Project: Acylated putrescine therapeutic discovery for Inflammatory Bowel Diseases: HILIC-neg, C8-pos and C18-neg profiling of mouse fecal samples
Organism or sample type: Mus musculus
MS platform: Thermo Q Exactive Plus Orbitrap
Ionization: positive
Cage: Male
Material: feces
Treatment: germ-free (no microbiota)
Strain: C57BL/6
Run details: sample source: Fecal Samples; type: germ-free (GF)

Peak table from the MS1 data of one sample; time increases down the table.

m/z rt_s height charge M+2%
264.217 41 3.1e5 - -
296.161 41 2.9e5 - -
279.171 41 2.9e5 - -
357.213 41 2.8e5 - -
347.160 41 2.8e5 - -
343.162 41 2.8e5 - -
351.155 41 2.8e5 - -
260.128 41 2.8e5 - -
395.203 41 2.7e5 - -
335.171 41 2.6e5 - -
240.123 41 2.6e5 - -
316.150 41 2.5e5 - -
242.187 41 2.4e5 - -
425.191 41 2.3e5 - -
325.176 41 2.3e5 - -
517.303 41 2.3e5 - -
361.208 41 2.2e5 - -
371.195 41 2.2e5 - -
374.208 41 2.2e5 - -
417.201 41 2.1e5 - -
341.156 41 2.1e5 - -
280.118 41 2.0e5 - -
381.213 41 2.0e5 - -
286.176 41 1.9e5 - -
271.129 41 1.9e5 - -
612.232 41 1.8e5 - -
327.155 41 1.8e5 - -
260.222 42 9.1e5 - -
520.333 42 8.5e5 1 -
432.281 42 8.3e5 - -
388.254 42 8.3e5 - -
297.145 42 7.9e5 - -
618.239 42 7.5e5 1 -
465.188 42 7.3e5 1 -
431.215 42 6.6e5 - -
565.156 42 6.4e5 1 -
377.145 42 6.4e5 - -
321.218 42 6.2e5 - -
294.155 42 6.2e5 - -
362.208 42 5.6e5 - -
